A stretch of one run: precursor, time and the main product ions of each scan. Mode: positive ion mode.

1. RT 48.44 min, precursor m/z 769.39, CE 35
peak 345.04 100
peak 327.10 67
peak 592.93 60
peak 750.98 60
peak 574.73 56
peak 750.74 53
peak 574.99 53
peak 291.13 27
peak 556.99 27
peak 309.14 27
peak 732.86 24
peak 538.99 24
peak 273.20 20
peak 424.72 20
peak 308.84 19
peak 503.14 19
peak 520.96 15
peak 512.99 14

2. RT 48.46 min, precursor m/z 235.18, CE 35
peak 85.95 100
peak 86.96 7

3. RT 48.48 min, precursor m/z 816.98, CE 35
peak 439.91 100
peak 441.91 48
peak 437.87 46
peak 440.88 21
peak 345.92 16
peak 533.89 14
peak 241.95 10
peak 457.50 9
peak 442.87 8
peak 438.96 8
peak 531.79 7
peak 344.02 7
peak 531.99 7
peak 619.10 7
peak 346.98 6
peak 535.90 6
peak 443.92 6
peak 343.74 6

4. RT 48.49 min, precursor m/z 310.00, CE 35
peak 281.91 100
peak 246.00 84
peak 267.83 69
peak 244.01 42
peak 203.89 24
peak 245.01 22
peak 246.91 21
peak 176.94 18
peak 201.87 14
peak 282.95 13
peak 280.92 12
peak 268.87 12
peak 266.92 10
peak 209.01 10
peak 210.06 7
peak 266.00 6
peak 174.91 6
peak 207.97 6

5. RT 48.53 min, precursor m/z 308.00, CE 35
peak 279.90 100
peak 243.96 86
peak 265.83 59
peak 201.83 32
peak 244.98 25
peak 208.96 16
peak 281.00 13
peak 174.91 10
peak 208.00 10
peak 266.87 9
peak 176.97 7
peak 237.87 4
peak 202.87 4
peak 179.96 4
peak 245.97 4
peak 215.88 3
peak 216.07 3
peak 281.96 2

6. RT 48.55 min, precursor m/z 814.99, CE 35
peak 437.95 100
peak 439.85 98
peak 441.87 28
peak 797.58 28
peak 345.90 21
peak 343.93 19
peak 438.87 15
peak 533.93 14
peak 531.94 14
peak 440.86 13
peak 241.98 11
peak 769.43 8
peak 617.05 8
peak 455.42 7
peak 804.26 7
peak 618.98 6
peak 457.43 6
peak 738.75 6

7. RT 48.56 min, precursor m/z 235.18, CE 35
peak 85.95 100
peak 86.96 8
peak 194.85 2

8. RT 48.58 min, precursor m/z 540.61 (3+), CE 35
peak 736.32 100
peak 736.75 78
peak 737.26 30
peak 491.17 14
peak 491.52 12
peak 509.82 10
peak 509.47 7
peak 525.50 7
peak 497.66 5
peak 525.81 5
peak 680.27 4
peak 582.63 3
peak 679.86 3
peak 498.13 3
peak 404.68 3
peak 626.23 3
peak 481.72 2
peak 526.09 2

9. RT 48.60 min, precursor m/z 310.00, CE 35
peak 281.90 100
peak 267.87 66
peak 245.99 65
peak 244.00 26
peak 203.91 24
peak 245.01 18
peak 246.95 16
peak 280.96 12
peak 176.91 12
peak 201.92 10
peak 282.90 8
peak 266.81 8
peak 208.92 7
peak 268.89 6
peak 207.93 6
peak 202.93 4
peak 211.00 4
peak 180.00 4

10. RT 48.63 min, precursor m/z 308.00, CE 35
peak 279.90 100
peak 243.93 90
peak 265.87 70
peak 201.90 36
peak 244.90 26
peak 280.92 14
peak 174.92 10
peak 209.08 10
peak 208.88 10
peak 266.90 9
peak 208.00 8
peak 176.97 6
peak 237.90 5
peak 222.91 4
peak 202.92 4
peak 180.10 3
peak 179.86 3
peak 215.91 2

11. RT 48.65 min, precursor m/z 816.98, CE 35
peak 439.90 100
peak 441.89 37
peak 437.88 37
peak 440.91 18
peak 533.91 16
peak 345.90 15
peak 343.86 10
peak 438.84 9
peak 241.91 9
peak 619.00 6
peak 442.80 5
peak 535.91 5
peak 531.82 5
peak 347.82 5
peak 243.91 5
peak 457.30 4
peak 457.71 4
peak 768.22 4

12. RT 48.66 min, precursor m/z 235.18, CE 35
peak 86.00 100
peak 86.98 4

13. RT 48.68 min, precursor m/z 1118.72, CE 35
peak 1101.05 100
peak 1062.30 54
peak 1015.49 47
peak 1073.23 40
peak 1087.58 38
peak 1100.08 30
peak 1044.77 27
peak 936.41 24
peak 1099.10 22
peak 1075.31 21
peak 1099.28 21
peak 1073.02 21
peak 1074.27 18
peak 1071.08 18
peak 1074.44 17
peak 842.99 16
peak 1096.40 15
peak 849.40 15

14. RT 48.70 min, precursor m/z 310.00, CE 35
peak 281.91 100
peak 267.86 71
peak 245.96 70
peak 244.00 34
peak 203.87 27
peak 245.02 18
peak 201.96 17
peak 246.92 16
peak 176.93 15
peak 280.92 13
peak 282.88 12
peak 266.91 7
peak 208.96 7
peak 268.81 6
peak 202.86 5
peak 207.99 4
peak 210.02 4
peak 180.08 4

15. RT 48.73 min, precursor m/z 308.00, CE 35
peak 279.90 100
peak 243.99 96
peak 265.87 65
peak 201.91 32
peak 244.99 27
peak 174.87 12
peak 280.90 11
peak 208.92 11
peak 176.94 8
peak 266.86 7
peak 207.91 7
peak 237.86 3
peak 179.96 3
peak 223.01 2
peak 289.07 2
peak 202.99 2
peak 202.82 2
peak 105.90 2

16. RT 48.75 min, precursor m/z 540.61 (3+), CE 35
peak 736.31 100
peak 736.72 90
peak 737.22 32
peak 491.27 15
peak 509.46 11
peak 509.95 10
peak 525.48 8
peak 737.76 5
peak 491.89 5
peak 526.06 5
peak 679.81 4
peak 680.22 4
peak 497.50 4
peak 582.56 3
peak 582.85 3
peak 482.21 2
peak 529.18 2
peak 529.66 2

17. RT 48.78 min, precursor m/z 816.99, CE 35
peak 439.88 100
peak 437.88 49
peak 441.89 40
peak 440.90 23
peak 345.92 18
peak 533.90 17
peak 343.88 12
peak 457.58 10
peak 241.96 10
peak 619.00 10
peak 347.88 9
peak 438.91 9
peak 531.86 8
peak 618.83 7
peak 443.02 6
peak 443.85 6
peak 535.86 5
peak 243.96 4

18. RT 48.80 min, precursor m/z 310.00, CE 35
peak 281.91 100
peak 246.00 71
peak 267.83 61
peak 243.93 25
peak 203.96 24
peak 246.99 20
peak 280.92 19
peak 244.98 18
peak 176.88 12
peak 201.90 11
peak 282.93 9
peak 266.93 8
peak 209.01 8
peak 268.89 8
peak 207.96 6
peak 174.95 6
peak 202.93 5
peak 239.87 5

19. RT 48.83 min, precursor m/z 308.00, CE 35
peak 279.92 100
peak 243.95 99
peak 265.83 74
peak 201.85 35
peak 244.94 26
peak 208.97 17
peak 280.91 14
peak 174.91 13
peak 207.98 10
peak 179.87 9
peak 176.89 8
peak 266.83 6
peak 237.93 5
peak 245.90 5
peak 222.95 4
peak 202.91 4
peak 215.95 3
peak 281.77 3

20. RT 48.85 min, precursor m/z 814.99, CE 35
peak 439.90 100
peak 437.91 89
peak 345.91 22
peak 441.91 20
peak 343.91 17
peak 438.91 16
peak 531.88 15
peak 533.95 11
peak 440.88 9
peak 241.91 8
peak 618.89 7
peak 796.15 7
peak 439.34 6
peak 791.67 6
peak 455.54 5
peak 457.21 5
peak 616.96 5
peak 355.15 5

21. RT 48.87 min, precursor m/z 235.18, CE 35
peak 85.90 100
peak 86.91 6

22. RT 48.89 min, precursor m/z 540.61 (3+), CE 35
peak 736.32 100
peak 736.75 88
peak 737.25 26
peak 491.03 18
peak 491.53 14
peak 509.85 10
peak 509.46 10
peak 525.70 8
peak 525.46 7
peak 497.63 5
peak 680.09 5
peak 679.73 4
peak 626.18 4
peak 498.10 3
peak 737.87 3
peak 582.57 3
peak 492.18 2

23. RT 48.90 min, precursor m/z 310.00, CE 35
peak 281.86 100
peak 246.00 64
peak 267.89 57
peak 243.96 29
peak 244.96 21
peak 203.90 20
peak 246.98 17
peak 280.94 13
peak 282.87 13
peak 201.99 11
peak 201.82 10
peak 208.97 9
peak 176.86 9
peak 268.85 9
peak 207.91 8
peak 266.85 6
peak 210.95 6
peak 174.85 5

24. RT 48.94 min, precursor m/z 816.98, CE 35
peak 439.92 100
peak 441.90 47
peak 437.86 35
peak 345.95 20
peak 440.92 13
peak 343.95 11
peak 533.87 9
peak 438.96 9
peak 619.00 9
peak 241.87 8
peak 534.08 7
peak 347.87 7
peak 457.27 5
peak 457.60 5
peak 535.94 5
peak 442.85 4
peak 621.01 4
peak 531.75 4

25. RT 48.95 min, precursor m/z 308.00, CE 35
peak 243.91 100
peak 279.86 92
peak 265.84 65
peak 201.86 36
peak 244.93 24
peak 208.99 12
peak 280.90 10
peak 174.92 9
peak 208.03 9
peak 176.95 8
peak 266.85 8
peak 216.04 4
peak 179.86 3
peak 237.95 3
peak 202.84 3
peak 245.91 3
peak 180.08 3
peak 245.75 3

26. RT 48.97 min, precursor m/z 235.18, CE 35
peak 85.96 100
peak 86.93 5

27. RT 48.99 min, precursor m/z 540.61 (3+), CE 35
peak 736.30 100
peak 736.73 80
peak 737.26 34
peak 491.12 15
peak 491.43 14
peak 509.54 9
peak 525.59 8
peak 509.94 6
peak 491.82 6
peak 497.61 6
peak 509.25 4
peak 679.82 4
peak 456.15 3
peak 481.81 3
peak 680.14 3
peak 498.43 3
peak 583.18 3
peak 626.31 2

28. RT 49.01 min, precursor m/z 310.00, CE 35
peak 281.92 100
peak 245.97 79
peak 267.87 70
peak 243.95 33
peak 203.95 28
peak 246.96 25
peak 244.96 18
peak 176.82 17
peak 201.95 15
peak 280.91 14
peak 282.83 11
peak 268.91 11
peak 207.96 8
peak 210.00 7
peak 209.09 7
peak 174.86 6
peak 266.91 6
peak 224.91 6

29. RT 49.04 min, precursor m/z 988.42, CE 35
peak 942.26 100
peak 546.95 65
peak 353.12 48
peak 943.32 40
peak 529.22 35
peak 511.02 33
peak 974.94 31
peak 777.04 29
peak 511.29 26
peak 894.30 23
peak 794.58 22
peak 953.12 22
peak 528.77 22
peak 777.45 21
peak 529.00 20
peak 582.99 19
peak 493.22 17
peak 794.82 17

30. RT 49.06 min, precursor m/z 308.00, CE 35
peak 279.92 100
peak 243.92 91
peak 265.82 65
peak 201.89 33
peak 244.96 24
peak 208.96 15
peak 174.88 14
peak 280.96 10
peak 266.88 8
peak 176.87 8
peak 208.00 7
peak 180.02 4
peak 237.95 4
peak 202.95 3
peak 215.98 3
peak 222.87 3
peak 245.93 2

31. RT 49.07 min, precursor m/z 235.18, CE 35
peak 85.95 100
peak 86.97 6

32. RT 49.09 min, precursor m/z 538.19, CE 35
peak 484.95 100
peak 297.03 43
peak 502.92 42
peak 339.04 35
peak 520.81 34
peak 314.99 30
peak 381.05 24
peak 485.87 16
peak 466.92 15
peak 503.86 7
peak 382.09 6
peak 298.06 6
peak 340.01 5
peak 521.79 5
peak 440.95 5
peak 422.88 4
peak 316.04 4
peak 399.02 4

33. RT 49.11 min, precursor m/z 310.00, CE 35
peak 281.87 100
peak 245.99 69
peak 267.86 64
peak 243.99 35
peak 203.92 27
peak 245.01 21
peak 246.95 18
peak 201.95 14
peak 176.95 12
peak 280.86 11
peak 282.86 11
peak 266.89 8
peak 268.87 7
peak 209.05 7
peak 208.82 6
peak 210.03 6
peak 174.91 5
peak 202.94 5

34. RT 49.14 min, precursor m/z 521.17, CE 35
peak 484.89 100
peak 502.87 55
peak 297.01 48
peak 339.07 39
peak 338.79 36
peak 381.05 30
peak 315.02 19
peak 314.83 17
peak 271.99 15
peak 466.99 13
peak 363.05 11
peak 466.74 9
peak 200.91 8
peak 503.93 7
peak 441.00 6
peak 502.06 5
peak 314.42 5
peak 282.05 5

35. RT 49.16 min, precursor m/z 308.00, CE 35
peak 279.95 100
peak 243.96 87
peak 265.83 71
peak 201.90 39
peak 244.97 30
peak 174.87 15
peak 280.90 12
peak 208.99 11
peak 266.87 7
peak 207.96 6
peak 245.95 5
peak 179.96 5
peak 222.89 4
peak 237.93 4
peak 282.00 4
peak 176.95 4
peak 288.04 3
peak 286.90 3

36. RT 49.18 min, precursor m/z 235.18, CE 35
peak 85.96 100
peak 86.96 7

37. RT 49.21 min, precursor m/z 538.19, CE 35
peak 484.91 100
peak 296.99 45
peak 502.91 44
peak 339.01 37
peak 520.79 33
peak 381.08 28
peak 315.04 25
peak 466.90 17
peak 485.93 15
peak 503.91 7
peak 298.01 7
peak 339.99 5
peak 363.01 4
peak 422.97 4
peak 467.96 4
peak 521.88 4
peak 399.05 4
peak 382.11 4

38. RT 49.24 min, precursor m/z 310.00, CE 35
peak 281.92 100
peak 245.95 61
peak 267.82 49
peak 243.95 30
peak 203.87 19
peak 244.91 18
peak 246.93 15
peak 176.90 13
peak 201.83 11
peak 280.96 10
peak 208.98 9
peak 282.92 9
peak 268.82 6
peak 207.95 6
peak 268.99 6
peak 266.84 6
peak 202.90 4
peak 210.00 4

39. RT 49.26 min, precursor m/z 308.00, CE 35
peak 279.98 100
peak 243.92 84
peak 265.83 55
peak 201.91 34
peak 245.00 23
peak 174.93 13
peak 280.92 13
peak 209.01 11
peak 207.97 10
peak 180.01 5
peak 266.85 5
peak 176.91 5
peak 216.01 4
peak 237.92 3
peak 222.79 3
peak 202.90 2
peak 209.97 2

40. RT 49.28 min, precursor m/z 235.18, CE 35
peak 85.94 100
peak 86.96 6

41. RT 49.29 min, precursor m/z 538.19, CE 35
peak 484.92 100
peak 502.96 47
peak 297.01 44
peak 520.75 43
peak 381.00 39
peak 339.01 38
peak 314.97 29
peak 466.89 23
peak 485.92 21
peak 503.95 11
peak 521.86 10
peak 298.11 8
peak 520.02 7
peak 339.98 7
peak 381.99 7
peak 297.92 6
peak 362.99 6
peak 468.01 6

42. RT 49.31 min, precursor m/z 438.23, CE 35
peak 402.82 100
peak 420.81 49
peak 172.98 30
peak 384.81 13
peak 264.79 8
peak 246.95 7
peak 264.99 6
peak 419.91 4
peak 419.28 4
peak 419.73 3
peak 425.51 3
peak 418.95 3
peak 423.13 3
peak 430.09 2
peak 384.15 2
peak 403.91 2

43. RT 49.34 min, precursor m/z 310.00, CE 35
peak 281.90 100
peak 245.96 65
peak 267.86 61
peak 244.01 31
peak 245.03 23
peak 203.91 22
peak 246.97 17
peak 176.87 14
peak 280.98 13
peak 282.86 12
peak 201.87 10
peak 266.83 9
peak 268.92 8
peak 209.01 6
peak 202.93 5
peak 174.92 4
peak 210.89 4
peak 210.09 4

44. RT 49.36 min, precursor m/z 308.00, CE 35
peak 279.91 100
peak 243.94 97
peak 265.83 68
peak 244.93 27
peak 201.87 25
peak 280.90 18
peak 174.95 12
peak 208.94 9
peak 266.85 8
peak 207.94 7
peak 176.95 7
peak 237.84 5
peak 215.88 5
peak 203.03 4
peak 246.02 4
peak 208.23 3
peak 222.89 3
peak 179.92 3

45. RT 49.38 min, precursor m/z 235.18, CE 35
peak 85.95 100
peak 86.86 5

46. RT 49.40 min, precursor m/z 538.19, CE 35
peak 484.90 100
peak 520.85 68
peak 297.00 57
peak 502.86 45
peak 339.04 35
peak 315.01 30
peak 381.05 24
peak 486.02 22
peak 485.83 22
peak 466.93 21
peak 521.87 12
peak 297.97 10
peak 502.38 9
peak 503.84 8
peak 340.05 7
peak 518.78 6
peak 467.90 6
peak 519.03 6

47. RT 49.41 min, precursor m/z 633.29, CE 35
peak 601.09 100
peak 510.06 76
peak 602.13 30
peak 511.12 22
peak 460.13 9
peak 478.10 5
peak 461.13 3
peak 287.08 3
peak 599.01 3
peak 599.17 2
peak 490.16 2
peak 583.04 2

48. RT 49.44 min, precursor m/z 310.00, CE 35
peak 281.91 100
peak 245.97 60
peak 267.79 49
peak 267.98 46
peak 243.93 37
peak 245.03 26
peak 203.91 25
peak 246.99 18
peak 176.92 15
peak 280.98 13
peak 201.90 12
peak 208.98 11
peak 266.83 10
peak 282.87 10
peak 239.91 7
peak 207.94 7
peak 210.04 7
peak 268.87 7

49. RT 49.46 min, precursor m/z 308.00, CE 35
peak 279.99 100
peak 244.00 92
peak 265.86 62
peak 201.92 32
peak 245.04 27
peak 280.95 11
peak 174.88 11
peak 208.98 10
peak 207.94 9
peak 266.87 6
peak 179.96 6
peak 222.85 4
peak 176.94 4
peak 237.91 4
peak 244.53 3
peak 202.89 3
peak 215.98 3
peak 239.89 2

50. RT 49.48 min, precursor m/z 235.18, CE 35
peak 85.97 100
peak 86.95 6

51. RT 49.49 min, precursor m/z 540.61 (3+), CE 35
peak 736.28 100
peak 736.78 84
peak 737.27 41
peak 491.20 16
peak 525.44 12
peak 491.48 11
peak 509.51 10
peak 509.83 6
peak 521.65 6
peak 521.91 6
peak 525.77 6
peak 485.95 6
peak 526.00 5
peak 510.14 5
peak 497.64 5
peak 582.74 4
peak 485.75 4
peak 498.12 4

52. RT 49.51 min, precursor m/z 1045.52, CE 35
peak 926.82 100
peak 898.92 67
peak 718.90 59
peak 421.33 49
peak 933.67 45
peak 439.09 39
peak 718.51 36
peak 736.73 36
peak 912.93 34
peak 1020.85 33
peak 1019.95 32
peak 1027.49 31
peak 1028.81 30
peak 1010.42 30
peak 525.13 30
peak 597.45 29
peak 850.85 28
peak 898.65 28

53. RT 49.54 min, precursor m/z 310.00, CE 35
peak 281.90 100
peak 246.01 73
peak 267.89 58
peak 244.01 32
peak 203.95 25
peak 244.99 23
peak 246.99 17
peak 280.94 17
peak 176.87 15
peak 201.93 12
peak 282.86 12
peak 208.92 11
peak 266.95 10
peak 268.94 9
peak 207.95 7
peak 239.97 6
peak 211.06 5
peak 174.86 5

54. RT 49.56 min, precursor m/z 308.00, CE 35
peak 279.91 100
peak 243.99 97
peak 265.91 56
peak 201.96 34
peak 245.00 23
peak 280.91 14
peak 208.97 13
peak 174.87 11
peak 208.01 9
peak 266.86 8
peak 177.00 6
peak 237.87 5
peak 179.99 4
peak 291.06 4
peak 215.97 3
peak 281.86 3
peak 245.93 3
peak 281.99 3

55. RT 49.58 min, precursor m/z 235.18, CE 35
peak 85.92 100
peak 86.99 7

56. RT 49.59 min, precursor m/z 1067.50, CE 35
peak 1023.40 100
peak 1024.40 60
peak 507.08 31
peak 1025.54 12
peak 1037.59 11
peak 995.43 11
peak 1051.69 9
peak 939.03 9
peak 949.53 9
peak 1038.31 9
peak 769.10 8
peak 995.73 8
peak 1038.55 8
peak 1049.76 7
peak 949.23 6
peak 994.72 6
peak 994.50 6
peak 1050.54 5

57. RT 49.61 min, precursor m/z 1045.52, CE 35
peak 898.92 100
peak 597.15 63
peak 597.35 62
peak 439.13 54
peak 421.31 47
peak 718.80 44
peak 525.14 32
peak 707.10 20
peak 1021.96 20
peak 882.90 17
peak 542.91 17
peak 701.02 17
peak 706.77 16
peak 579.17 13
peak 867.12 12
peak 737.00 12
peak 457.07 12
peak 683.23 12

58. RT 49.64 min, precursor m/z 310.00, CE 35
peak 281.87 100
peak 245.93 73
peak 267.83 67
peak 243.96 29
peak 203.86 23
peak 244.95 22
peak 246.95 18
peak 201.78 17
peak 283.00 12
peak 280.93 12
peak 176.92 12
peak 266.78 11
peak 282.83 10
peak 209.04 10
peak 268.81 9
peak 209.99 7
peak 174.96 5
peak 208.00 5

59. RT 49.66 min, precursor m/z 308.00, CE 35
peak 243.98 100
peak 279.91 99
peak 265.90 57
peak 201.90 34
peak 244.96 26
peak 280.95 15
peak 209.01 12
peak 174.99 12
peak 174.83 11
peak 179.90 7
peak 237.78 6
peak 177.09 6
peak 207.92 5
peak 245.86 5
peak 202.86 4
peak 222.88 4
peak 266.87 4
peak 215.88 3

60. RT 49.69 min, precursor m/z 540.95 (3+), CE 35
peak 736.32 100
peak 736.73 88
peak 737.28 47
peak 509.52 19
peak 491.44 19
peak 491.12 18
peak 737.67 12
peak 491.88 11
peak 497.59 11
peak 525.67 10
peak 510.03 10
peak 526.02 8
peak 680.23 7
peak 679.77 6
peak 583.04 5
peak 498.22 4
peak 582.62 4
peak 456.18 4

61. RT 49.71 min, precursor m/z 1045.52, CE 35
peak 899.02 100
peak 898.70 86
peak 597.14 71
peak 439.16 52
peak 1023.06 41
peak 718.68 33
peak 1027.95 26
peak 706.99 25
peak 718.94 24
peak 542.98 22
peak 930.63 22
peak 421.22 21
peak 1014.31 20
peak 525.10 19
peak 706.75 19
peak 996.96 18
peak 990.27 17
peak 718.37 16

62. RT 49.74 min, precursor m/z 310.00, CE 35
peak 281.92 100
peak 245.93 73
peak 267.82 69
peak 243.98 37
peak 203.84 26
peak 246.94 23
peak 244.92 22
peak 283.00 16
peak 176.99 15
peak 201.86 15
peak 280.92 15
peak 209.01 9
peak 268.88 9
peak 208.08 7
peak 266.83 6
peak 210.04 6
peak 207.91 6
peak 211.04 5

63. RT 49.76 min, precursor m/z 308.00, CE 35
peak 279.95 100
peak 243.92 92
peak 265.83 62
peak 201.86 34
peak 244.99 21
peak 174.95 13
peak 280.92 11
peak 208.98 10
peak 207.96 8
peak 176.94 6
peak 266.83 6
peak 180.02 5
peak 215.94 4
peak 237.93 4
peak 222.96 3
peak 202.98 3

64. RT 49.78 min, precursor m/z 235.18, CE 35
peak 85.95 100
peak 86.88 6

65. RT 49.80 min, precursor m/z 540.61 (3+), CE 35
peak 736.33 100
peak 736.70 69
peak 737.27 31
peak 491.17 11
peak 491.50 11
peak 509.40 8
peak 525.48 6
peak 509.89 5
peak 497.64 5
peak 498.23 3
peak 526.16 3
peak 583.06 3
peak 456.14 3
peak 680.19 3
peak 679.85 3
peak 679.65 3
peak 510.36 3
peak 582.50 3

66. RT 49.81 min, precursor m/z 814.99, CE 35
peak 439.87 100
peak 437.95 97
peak 343.88 27
peak 441.90 26
peak 345.91 23
peak 439.00 20
peak 438.82 17
peak 533.96 17
peak 440.94 15
peak 531.79 11
peak 531.99 11
peak 457.55 9
peak 241.90 9
peak 455.46 7
peak 341.91 7
peak 619.03 7
peak 738.19 6
peak 739.26 6

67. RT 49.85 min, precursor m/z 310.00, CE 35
peak 281.90 100
peak 246.00 72
peak 267.83 66
peak 203.91 27
peak 243.94 27
peak 245.00 20
peak 246.94 18
peak 176.93 12
peak 201.87 12
peak 280.93 11
peak 282.91 10
peak 266.84 8
peak 209.97 8
peak 208.99 7
peak 268.84 7
peak 211.04 7
peak 208.04 5
peak 207.84 5

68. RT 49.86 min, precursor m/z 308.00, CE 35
peak 279.95 100
peak 243.92 92
peak 265.83 64
peak 201.91 36
peak 244.97 23
peak 174.90 16
peak 280.93 12
peak 208.95 10
peak 176.96 9
peak 207.99 8
peak 266.83 7
peak 179.92 6
peak 202.93 5
peak 222.77 3
peak 245.95 3
peak 237.92 2
peak 246.17 2
peak 281.95 2

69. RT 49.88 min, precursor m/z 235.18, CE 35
peak 85.92 100
peak 86.99 6

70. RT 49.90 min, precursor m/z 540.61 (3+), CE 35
peak 736.26 100
peak 736.77 78
peak 737.26 36
peak 491.30 17
peak 509.47 12
peak 509.75 12
peak 737.76 8
peak 525.42 7
peak 525.75 7
peak 497.71 5
peak 679.80 4
peak 680.24 4
peak 498.11 4
peak 582.84 4
peak 526.08 4
peak 510.26 3
peak 626.24 2
peak 456.16 2

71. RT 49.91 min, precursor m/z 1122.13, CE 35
peak 1065.59 100
peak 1105.64 23
peak 994.57 8
peak 1037.53 4
peak 1095.60 4
peak 863.42 3

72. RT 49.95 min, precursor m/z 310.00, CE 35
peak 281.90 100
peak 246.00 71
peak 267.91 60
peak 244.01 34
peak 203.91 26
peak 245.03 21
peak 246.95 19
peak 176.95 15
peak 201.89 12
peak 280.89 11
peak 282.95 10
peak 268.88 9
peak 266.92 9
peak 208.97 8
peak 209.16 7
peak 207.95 6
peak 202.99 6
peak 174.97 6

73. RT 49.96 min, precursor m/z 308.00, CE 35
peak 279.87 100
peak 243.95 82
peak 265.82 64
peak 201.94 44
peak 244.93 27
peak 209.04 12
peak 174.92 11
peak 280.95 11
peak 208.01 10
peak 266.85 7
peak 176.97 5
peak 202.88 4
peak 215.98 4
peak 222.89 4
peak 179.94 3
peak 210.09 3
peak 237.84 3
peak 245.96 2

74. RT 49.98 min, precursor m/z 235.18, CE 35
peak 85.91 100
peak 86.87 5

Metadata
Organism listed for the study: Lotus japonicus
MS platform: LTQ-FT (Thermo Fisher Scientific)
This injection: tissue: leaf; organism: Lotus japonicus; ecotype: B-129
Title: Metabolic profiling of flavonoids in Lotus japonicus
